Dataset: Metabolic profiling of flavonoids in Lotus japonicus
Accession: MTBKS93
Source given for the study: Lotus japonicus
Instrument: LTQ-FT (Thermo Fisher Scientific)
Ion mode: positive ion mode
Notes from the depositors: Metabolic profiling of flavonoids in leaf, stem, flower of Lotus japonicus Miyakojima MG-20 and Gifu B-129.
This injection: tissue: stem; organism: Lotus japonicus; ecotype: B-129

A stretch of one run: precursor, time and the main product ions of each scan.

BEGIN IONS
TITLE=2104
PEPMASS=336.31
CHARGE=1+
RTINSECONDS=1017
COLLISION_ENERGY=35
173.01 4
249.03 100
250.12 9
END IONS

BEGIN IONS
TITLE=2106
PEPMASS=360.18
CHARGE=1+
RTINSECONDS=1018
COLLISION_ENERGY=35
128.08 3
185.10 5
231.14 100
232.13 9
285.15 10
286.21 3
303.19 4
END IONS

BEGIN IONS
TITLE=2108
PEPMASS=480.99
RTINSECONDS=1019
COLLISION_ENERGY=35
437.99 26
439.19 24
440.01 100
441.00 19
455.51 4
456.67 4
457.50 16
END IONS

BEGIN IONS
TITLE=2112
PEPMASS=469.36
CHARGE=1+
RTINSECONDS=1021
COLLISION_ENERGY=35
297.17 73
365.06 50
411.15 100
412.13 36
413.15 61
421.89 67
423.92 64
450.23 78
451.36 49
452.32 41
END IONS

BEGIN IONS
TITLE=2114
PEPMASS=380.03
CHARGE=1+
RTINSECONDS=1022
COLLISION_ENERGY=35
310.01 23
311.01 43
311.98 100
312.97 13
END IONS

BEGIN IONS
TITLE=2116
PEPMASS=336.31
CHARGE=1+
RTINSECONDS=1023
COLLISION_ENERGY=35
130.28 3
172.97 6
249.04 100
250.04 11
END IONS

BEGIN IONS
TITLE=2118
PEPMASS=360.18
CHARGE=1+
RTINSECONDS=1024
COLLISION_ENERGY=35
128.13 3
185.18 4
231.13 100
232.19 10
285.15 10
286.23 2
303.12 4
END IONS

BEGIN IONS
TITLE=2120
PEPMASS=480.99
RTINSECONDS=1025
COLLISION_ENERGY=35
437.90 29
439.26 29
439.96 100
440.95 20
455.58 5
456.65 5
457.58 16
END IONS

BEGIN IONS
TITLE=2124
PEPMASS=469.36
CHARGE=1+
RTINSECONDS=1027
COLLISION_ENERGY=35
235.24 100
297.05 32
411.01 35
421.95 39
422.98 37
427.08 38
428.78 31
450.10 45
451.19 46
452.07 32
END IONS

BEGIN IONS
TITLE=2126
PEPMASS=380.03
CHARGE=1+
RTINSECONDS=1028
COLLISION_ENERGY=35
310.01 23
311.00 41
311.98 100
312.96 11
END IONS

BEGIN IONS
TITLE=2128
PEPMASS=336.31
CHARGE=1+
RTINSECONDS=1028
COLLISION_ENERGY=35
130.25 10
173.08 5
249.01 100
250.06 10
289.13 2
295.09 4
317.11 3
317.98 6
318.90 2
END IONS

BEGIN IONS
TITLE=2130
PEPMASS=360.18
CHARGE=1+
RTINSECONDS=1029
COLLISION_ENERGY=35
128.16 4
185.09 4
203.11 2
231.11 100
232.11 10
285.19 11
303.15 4
313.18 6
314.14 2
315.13 4
END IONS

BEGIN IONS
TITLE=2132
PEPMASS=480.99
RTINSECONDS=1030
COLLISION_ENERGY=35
437.94 30
438.99 12
439.95 100
440.95 17
455.63 5
456.58 2
457.54 17
458.62 2
END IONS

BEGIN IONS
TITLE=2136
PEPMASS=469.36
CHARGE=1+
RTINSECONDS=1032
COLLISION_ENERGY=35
235.29 74
297.14 57
422.21 65
422.97 100
423.89 73
427.06 74
427.89 56
450.16 89
451.30 82
452.25 95
END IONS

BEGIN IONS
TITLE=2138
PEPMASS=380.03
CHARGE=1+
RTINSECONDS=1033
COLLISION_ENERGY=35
309.99 26
311.12 59
311.98 100
313.00 11
END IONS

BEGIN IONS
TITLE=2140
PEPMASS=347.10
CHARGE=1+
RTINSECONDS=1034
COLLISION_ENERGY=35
167.07 9
185.02 100
232.04 6
251.10 7
293.17 7
301.03 3
302.12 4
306.07 5
311.01 20
328.99 25
END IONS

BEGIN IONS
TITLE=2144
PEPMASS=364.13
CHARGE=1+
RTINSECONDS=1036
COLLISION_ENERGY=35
185.07 32
235.24 2
346.12 9
346.74 100
END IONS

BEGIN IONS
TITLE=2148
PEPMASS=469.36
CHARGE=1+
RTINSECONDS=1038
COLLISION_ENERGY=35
235.30 88
307.19 45
387.96 48
421.96 63
423.04 73
425.14 49
450.13 49
450.99 100
452.08 64
458.57 48
END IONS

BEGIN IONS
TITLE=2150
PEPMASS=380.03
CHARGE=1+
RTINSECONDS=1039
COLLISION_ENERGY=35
309.96 25
311.00 42
311.98 100
312.96 14
END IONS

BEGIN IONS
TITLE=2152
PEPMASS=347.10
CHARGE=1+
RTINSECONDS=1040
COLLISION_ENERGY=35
167.08 9
185.07 100
232.04 17
293.03 8
302.12 9
303.95 7
305.95 16
310.97 19
328.47 9
329.10 19
END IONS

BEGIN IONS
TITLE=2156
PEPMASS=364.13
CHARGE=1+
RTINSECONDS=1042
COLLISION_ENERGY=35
185.07 33
222.16 3
235.24 6
345.27 2
346.70 100
347.92 2
END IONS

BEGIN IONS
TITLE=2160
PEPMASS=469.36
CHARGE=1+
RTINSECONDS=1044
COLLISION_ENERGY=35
235.32 71
339.20 75
421.95 76
422.98 77
423.94 66
425.18 68
426.91 46
450.31 61
451.29 75
452.32 100
END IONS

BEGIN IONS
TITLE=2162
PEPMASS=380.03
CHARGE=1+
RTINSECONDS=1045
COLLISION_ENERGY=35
309.91 16
310.95 42
311.91 100
312.92 14
END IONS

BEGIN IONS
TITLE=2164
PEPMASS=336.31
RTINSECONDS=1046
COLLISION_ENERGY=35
130.17 36
172.99 6
232.11 13
249.00 100
250.10 10
293.85 8
294.97 9
295.79 7
317.09 7
318.06 7
END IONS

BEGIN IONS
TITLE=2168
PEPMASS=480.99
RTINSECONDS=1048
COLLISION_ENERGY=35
438.01 28
439.16 16
440.03 100
441.09 16
455.59 4
456.94 6
457.63 12
458.56 2
END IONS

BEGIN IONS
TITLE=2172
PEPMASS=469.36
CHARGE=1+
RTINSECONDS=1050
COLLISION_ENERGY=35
235.24 32
297.11 23
339.17 100
422.07 24
423.02 29
426.95 27
428.01 22
450.10 29
451.16 33
452.11 36
END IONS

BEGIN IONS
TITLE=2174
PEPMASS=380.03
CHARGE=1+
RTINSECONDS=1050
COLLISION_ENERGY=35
309.99 19
310.98 40
311.93 100
312.95 12
END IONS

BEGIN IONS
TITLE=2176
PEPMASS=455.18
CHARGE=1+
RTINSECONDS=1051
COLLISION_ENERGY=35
245.20 45
320.81 18
338.77 100
339.89 6
342.15 16
397.03 8
408.81 14
436.28 12
437.04 14
438.05 6
END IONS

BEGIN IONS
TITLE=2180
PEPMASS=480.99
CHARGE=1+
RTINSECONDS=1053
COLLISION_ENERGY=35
437.96 18
438.95 13
439.98 100
441.00 15
455.62 3
456.52 2
457.50 15
458.68 3
END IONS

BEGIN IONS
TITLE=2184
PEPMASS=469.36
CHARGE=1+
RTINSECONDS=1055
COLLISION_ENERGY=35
235.13 29
309.15 8
339.14 100
421.53 12
424.15 19
426.90 10
429.05 8
449.97 11
451.10 15
451.97 16
END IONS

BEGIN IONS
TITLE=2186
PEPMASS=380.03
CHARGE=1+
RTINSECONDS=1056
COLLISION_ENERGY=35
309.95 22
310.99 45
311.97 100
313.05 13
END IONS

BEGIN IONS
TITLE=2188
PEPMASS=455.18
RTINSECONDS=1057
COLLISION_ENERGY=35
245.24 87
321.15 10
338.81 100
339.86 26
342.21 22
412.86 12
435.77 8
436.44 18
437.13 17
438.27 11
END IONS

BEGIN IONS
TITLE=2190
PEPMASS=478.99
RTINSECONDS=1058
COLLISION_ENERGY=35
301.14 28
302.13 5
438.01 100
438.98 15
454.82 4
455.58 13
END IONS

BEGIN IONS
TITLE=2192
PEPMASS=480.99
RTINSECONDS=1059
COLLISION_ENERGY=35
437.98 27
438.98 12
439.96 100
441.01 16
455.70 5
456.95 6
457.64 11
458.67 2
END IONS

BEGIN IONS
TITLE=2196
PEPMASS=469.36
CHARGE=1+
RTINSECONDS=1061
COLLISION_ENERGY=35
235.24 25
297.19 16
339.08 100
421.89 36
422.99 28
424.15 22
425.08 12
428.96 15
450.08 22
451.15 30
END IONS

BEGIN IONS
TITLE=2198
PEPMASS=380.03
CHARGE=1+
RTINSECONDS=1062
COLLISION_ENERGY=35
309.99 17
310.96 42
311.91 100
312.92 13
END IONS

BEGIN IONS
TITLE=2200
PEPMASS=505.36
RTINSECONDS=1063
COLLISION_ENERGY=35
271.19 100
358.40 9
359.16 8
438.03 22
459.12 9
460.24 11
475.46 12
486.01 12
487.14 15
488.23 14
END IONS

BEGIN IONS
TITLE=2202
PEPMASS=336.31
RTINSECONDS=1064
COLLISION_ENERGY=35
130.14 58
249.03 100
250.10 10
289.95 9
293.94 13
294.95 16
295.94 11
317.02 17
318.00 13
319.02 14
END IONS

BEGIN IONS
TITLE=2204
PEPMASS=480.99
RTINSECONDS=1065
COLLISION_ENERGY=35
438.00 21
438.99 12
439.98 100
440.98 16
455.65 3
456.71 2
457.54 15
END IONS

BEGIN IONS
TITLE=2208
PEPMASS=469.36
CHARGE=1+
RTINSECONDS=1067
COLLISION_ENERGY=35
209.07 32
235.29 47
421.90 100
422.97 51
423.96 65
424.98 21
426.93 23
450.11 36
451.19 27
452.07 24
END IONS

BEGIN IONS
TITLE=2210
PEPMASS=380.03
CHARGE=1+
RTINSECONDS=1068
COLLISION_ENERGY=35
310.00 20
311.01 41
311.99 100
313.09 11
END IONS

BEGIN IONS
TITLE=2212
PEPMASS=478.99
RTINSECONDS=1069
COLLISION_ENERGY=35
432.86 4
437.98 100
439.05 17
454.85 4
455.59 15
END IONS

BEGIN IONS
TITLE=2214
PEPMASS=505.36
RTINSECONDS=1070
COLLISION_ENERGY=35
259.16 14
271.26 100
359.00 19
437.96 25
457.93 12
460.02 17
461.17 10
484.02 9
486.09 13
487.06 34
END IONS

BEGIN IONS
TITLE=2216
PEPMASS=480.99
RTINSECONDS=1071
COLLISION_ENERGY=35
434.90 2
438.00 16
439.05 14
440.01 100
441.01 16
455.59 3
456.77 4
457.57 13
END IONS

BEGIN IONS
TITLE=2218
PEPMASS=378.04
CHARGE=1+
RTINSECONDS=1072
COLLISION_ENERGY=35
307.98 7
309.11 22
309.94 100
310.94 14
END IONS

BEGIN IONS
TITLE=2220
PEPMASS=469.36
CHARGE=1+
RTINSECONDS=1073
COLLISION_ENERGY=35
235.10 48
340.38 56
369.16 50
421.92 100
422.98 83
424.13 98
427.00 44
450.17 94
451.19 45
452.13 41
END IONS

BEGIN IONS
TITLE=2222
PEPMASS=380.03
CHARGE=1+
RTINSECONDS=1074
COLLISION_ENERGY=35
309.91 18
310.96 37
311.97 100
313.03 11
END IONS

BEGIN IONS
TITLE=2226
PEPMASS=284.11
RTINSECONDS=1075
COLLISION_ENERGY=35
185.12 51
201.49 22
233.51 31
238.98 100
240.13 30
242.00 15
255.23 20
265.17 29
266.33 33
267.09 49
END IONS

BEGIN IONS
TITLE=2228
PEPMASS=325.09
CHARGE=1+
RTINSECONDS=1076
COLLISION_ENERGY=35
162.99 5
185.14 10
194.19 5
268.16 100
269.27 14
279.05 6
281.99 11
282.95 4
306.02 11
307.05 11
END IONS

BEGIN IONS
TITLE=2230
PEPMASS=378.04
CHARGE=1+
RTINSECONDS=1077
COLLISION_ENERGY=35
307.95 6
309.10 19
309.93 100
310.92 12
END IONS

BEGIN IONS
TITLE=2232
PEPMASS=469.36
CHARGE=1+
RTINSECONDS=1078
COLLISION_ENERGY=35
235.28 9
337.34 18
349.12 100
350.15 10
368.85 44
424.05 12
425.27 8
447.89 58
451.04 17
452.12 17
END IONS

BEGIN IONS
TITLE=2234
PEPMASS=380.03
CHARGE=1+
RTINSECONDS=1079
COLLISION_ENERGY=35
309.93 13
310.94 41
311.92 100
312.98 11
END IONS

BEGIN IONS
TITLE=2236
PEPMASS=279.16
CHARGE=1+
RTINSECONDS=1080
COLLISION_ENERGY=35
162.93 4
180.09 6
237.17 2
262.10 100
263.06 10
END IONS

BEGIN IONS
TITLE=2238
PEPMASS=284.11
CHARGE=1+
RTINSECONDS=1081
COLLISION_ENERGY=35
185.04 99
201.65 36
202.54 15
220.99 28
223.64 13
233.54 13
234.17 35
235.02 16
239.17 73
266.91 100
END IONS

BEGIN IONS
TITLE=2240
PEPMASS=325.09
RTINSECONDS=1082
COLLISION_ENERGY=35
163.09 4
185.01 13
212.25 6
235.15 4
268.24 100
269.27 23
279.00 14
280.02 6
282.06 17
295.09 4
END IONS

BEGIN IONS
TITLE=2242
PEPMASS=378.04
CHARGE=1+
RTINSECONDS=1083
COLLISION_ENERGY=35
308.06 4
308.97 15
309.94 100
310.91 12
END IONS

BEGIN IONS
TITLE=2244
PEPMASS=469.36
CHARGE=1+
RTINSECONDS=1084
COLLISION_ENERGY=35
297.23 20
337.40 40
338.28 17
349.07 100
368.83 49
424.11 20
447.85 56
449.98 19
450.93 25
452.09 34
END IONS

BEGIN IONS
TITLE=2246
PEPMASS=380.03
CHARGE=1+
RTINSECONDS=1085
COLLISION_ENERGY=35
309.97 22
311.04 42
311.99 100
313.01 14
END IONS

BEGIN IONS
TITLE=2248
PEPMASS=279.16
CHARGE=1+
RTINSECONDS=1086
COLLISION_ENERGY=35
149.14 2
162.88 5
180.08 5
205.06 7
233.18 3
237.05 10
237.99 2
239.07 5
262.13 100
263.14 8
END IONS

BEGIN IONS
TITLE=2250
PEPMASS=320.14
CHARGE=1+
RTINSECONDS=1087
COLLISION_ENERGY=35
109.03 11
141.10 100
180.05 5
267.03 35
273.03 7
277.96 3
279.11 6
301.14 5
302.26 9
302.89 74
END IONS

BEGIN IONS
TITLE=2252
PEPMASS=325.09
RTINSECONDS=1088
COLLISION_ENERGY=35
185.07 8
203.12 10
212.24 4
234.99 4
268.19 100
269.23 20
279.15 7
282.05 7
294.09 4
307.01 5
END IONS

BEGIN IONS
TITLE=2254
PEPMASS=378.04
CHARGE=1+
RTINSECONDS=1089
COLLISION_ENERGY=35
308.02 6
309.24 24
309.98 100
310.97 12
END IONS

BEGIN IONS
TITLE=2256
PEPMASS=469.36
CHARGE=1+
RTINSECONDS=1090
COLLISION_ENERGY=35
337.91 37
349.04 34
369.05 30
424.03 40
425.12 50
428.81 37
450.17 53
451.23 45
452.11 100
453.12 40
END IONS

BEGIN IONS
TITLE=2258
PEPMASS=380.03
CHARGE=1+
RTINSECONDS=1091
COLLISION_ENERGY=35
309.95 16
310.91 43
311.93 100
312.99 11
END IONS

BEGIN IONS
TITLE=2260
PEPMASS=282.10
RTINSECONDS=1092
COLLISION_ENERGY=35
120.00 23
195.07 80
200.51 21
201.28 37
230.86 60
231.79 70
232.73 55
234.15 100
264.15 40
265.02 30
END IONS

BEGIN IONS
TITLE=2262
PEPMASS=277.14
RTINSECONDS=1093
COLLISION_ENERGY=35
140.15 4
145.04 5
162.90 19
180.13 15
186.15 2
237.04 12
260.02 100
261.19 6
END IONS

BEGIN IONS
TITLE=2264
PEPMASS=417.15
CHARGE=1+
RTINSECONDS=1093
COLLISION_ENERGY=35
255.13 100
256.14 6
286.92 5
367.89 3
END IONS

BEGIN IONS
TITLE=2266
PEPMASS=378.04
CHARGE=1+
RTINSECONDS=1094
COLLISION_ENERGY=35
308.23 6
309.26 22
309.99 100
310.94 13
END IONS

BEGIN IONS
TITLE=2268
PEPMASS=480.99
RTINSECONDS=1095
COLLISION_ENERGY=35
438.00 20
438.99 10
439.99 100
440.97 16
455.65 3
456.59 2
457.57 18
END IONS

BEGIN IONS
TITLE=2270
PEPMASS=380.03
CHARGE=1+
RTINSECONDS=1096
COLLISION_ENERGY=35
309.94 15
311.00 45
311.96 100
313.04 14
END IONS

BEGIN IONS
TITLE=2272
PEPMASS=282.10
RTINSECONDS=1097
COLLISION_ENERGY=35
120.32 25
195.06 100
200.54 27
201.18 30
232.40 30
233.40 35
234.22 64
246.07 21
255.08 23
265.13 20
END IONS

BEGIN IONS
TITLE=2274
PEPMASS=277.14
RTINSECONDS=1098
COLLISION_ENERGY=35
140.04 3
144.99 5
162.99 18
180.08 17
235.07 2
237.03 14
260.01 100
260.96 6
END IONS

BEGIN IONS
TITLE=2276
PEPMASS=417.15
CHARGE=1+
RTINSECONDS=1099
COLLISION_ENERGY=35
255.09 100
256.15 5
END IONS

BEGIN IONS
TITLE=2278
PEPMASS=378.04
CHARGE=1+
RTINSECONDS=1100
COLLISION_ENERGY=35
308.08 5
309.25 24
310.00 100
310.94 12
END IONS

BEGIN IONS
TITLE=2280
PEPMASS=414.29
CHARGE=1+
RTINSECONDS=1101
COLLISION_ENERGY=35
166.14 24
173.03 5
249.06 100
250.10 3
END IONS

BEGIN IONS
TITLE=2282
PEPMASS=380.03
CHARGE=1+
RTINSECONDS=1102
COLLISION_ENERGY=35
309.92 31
310.95 43
311.95 100
312.97 12
END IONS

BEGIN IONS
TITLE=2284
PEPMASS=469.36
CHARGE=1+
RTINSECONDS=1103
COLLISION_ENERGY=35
166.08 49
210.17 18
276.12 17
302.93 53
305.09 29
338.68 20
424.02 27
450.99 36
452.04 100
459.04 17
END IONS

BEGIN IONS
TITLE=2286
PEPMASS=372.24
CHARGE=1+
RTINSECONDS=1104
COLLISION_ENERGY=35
120.05 20
166.05 100
167.13 4
207.07 11
325.04 3
325.99 5
353.08 2
END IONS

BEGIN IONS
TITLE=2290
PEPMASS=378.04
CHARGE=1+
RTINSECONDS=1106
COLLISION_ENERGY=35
308.13 6
309.23 27
309.97 100
311.05 11
END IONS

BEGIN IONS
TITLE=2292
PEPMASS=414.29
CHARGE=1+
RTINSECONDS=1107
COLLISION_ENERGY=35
166.15 23
173.11 6
249.04 100
250.01 2
345.97 2
END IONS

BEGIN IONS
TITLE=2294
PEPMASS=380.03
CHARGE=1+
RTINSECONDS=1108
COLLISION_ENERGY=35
309.96 22
310.96 40
311.95 100
312.96 14
333.02 2
END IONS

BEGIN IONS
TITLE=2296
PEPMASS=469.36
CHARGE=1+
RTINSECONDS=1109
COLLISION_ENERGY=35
220.24 39
303.03 53
340.16 44
423.09 49
424.25 57
426.76 50
427.87 35
450.08 70
451.26 86
452.15 100
END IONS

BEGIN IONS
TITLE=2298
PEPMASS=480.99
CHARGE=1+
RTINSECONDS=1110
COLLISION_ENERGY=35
437.97 13
438.99 13
439.99 100
440.96 17
456.67 4
457.55 13
458.60 2
END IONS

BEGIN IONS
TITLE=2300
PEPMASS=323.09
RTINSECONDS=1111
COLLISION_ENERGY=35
146.11 100
147.12 9
212.02 2
234.16 3
268.19 50
303.19 2
304.87 48
305.99 6
END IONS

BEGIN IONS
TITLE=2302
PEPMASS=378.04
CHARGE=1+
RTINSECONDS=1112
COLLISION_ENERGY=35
307.98 4
308.99 15
309.94 100
310.92 13
END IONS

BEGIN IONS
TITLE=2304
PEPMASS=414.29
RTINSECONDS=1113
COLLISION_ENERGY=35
166.10 22
173.09 8
249.01 100
249.97 4
301.17 2
345.99 6
373.98 2
376.87 2
395.97 2
END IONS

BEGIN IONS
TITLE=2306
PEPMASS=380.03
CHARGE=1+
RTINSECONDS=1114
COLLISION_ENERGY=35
309.95 18
310.96 41
311.90 100
312.91 13
END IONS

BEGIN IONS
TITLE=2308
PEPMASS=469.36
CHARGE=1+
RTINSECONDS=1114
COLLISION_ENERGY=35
235.19 50
340.29 28
424.11 36
425.19 29
427.46 27
449.61 33
450.42 34
451.35 68
452.16 100
453.22 42
END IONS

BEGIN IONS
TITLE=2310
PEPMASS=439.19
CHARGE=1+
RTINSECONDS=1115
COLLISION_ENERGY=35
242.16 14
260.05 100
261.17 2
324.76 17
373.39 3
393.09 3
396.83 4
421.46 30
422.13 81
423.09 5
END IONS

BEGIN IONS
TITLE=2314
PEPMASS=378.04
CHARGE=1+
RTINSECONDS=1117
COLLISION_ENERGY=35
307.96 5
309.12 25
309.92 100
310.91 12
END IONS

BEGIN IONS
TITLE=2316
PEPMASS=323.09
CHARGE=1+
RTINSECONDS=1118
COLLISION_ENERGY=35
146.08 100
147.09 10
233.94 2
268.19 33
304.88 46
305.95 7
END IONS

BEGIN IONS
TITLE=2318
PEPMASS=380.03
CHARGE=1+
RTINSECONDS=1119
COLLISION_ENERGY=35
309.98 18
311.00 44
311.95 100
312.96 12
END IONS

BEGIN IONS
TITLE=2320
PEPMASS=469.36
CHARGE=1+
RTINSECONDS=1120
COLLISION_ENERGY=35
209.03 40
235.10 58
311.50 44
423.10 45
424.17 52
426.97 35
450.01 57
451.26 53
452.10 100
453.13 33
END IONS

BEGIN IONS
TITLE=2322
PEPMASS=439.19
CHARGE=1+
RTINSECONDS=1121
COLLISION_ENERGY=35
242.11 6
260.06 100
260.96 3
277.05 3
324.87 18
420.39 2
421.98 98
423.23 5
END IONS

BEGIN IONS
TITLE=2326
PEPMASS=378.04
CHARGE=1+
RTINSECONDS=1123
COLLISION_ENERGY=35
308.01 5
309.19 22
310.01 100
310.96 14
END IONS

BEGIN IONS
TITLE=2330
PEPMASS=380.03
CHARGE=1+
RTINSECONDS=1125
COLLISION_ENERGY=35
309.97 17
310.98 42
311.97 100
313.01 10
END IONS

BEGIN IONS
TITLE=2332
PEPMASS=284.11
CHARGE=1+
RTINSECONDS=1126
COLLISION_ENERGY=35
185.18 31
201.51 21
202.25 20
231.57 14
233.42 20
239.11 100
240.31 18
243.07 21
265.05 23
267.02 60
END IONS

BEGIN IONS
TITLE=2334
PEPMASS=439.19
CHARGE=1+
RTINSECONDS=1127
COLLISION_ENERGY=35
242.12 10
260.03 100
261.12 4
281.01 4
324.73 17
348.81 5
398.11 3
420.30 5
422.00 100
423.12 12
END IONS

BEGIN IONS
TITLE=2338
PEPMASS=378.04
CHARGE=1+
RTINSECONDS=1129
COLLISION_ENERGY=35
308.13 6
309.24 22
310.00 100
310.94 12
END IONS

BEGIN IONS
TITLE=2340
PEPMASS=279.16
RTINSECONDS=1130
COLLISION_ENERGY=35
100.14 8
162.90 4
204.87 5
230.65 6
231.56 6
233.13 4
237.02 7
261.49 33
262.13 100
263.08 9
END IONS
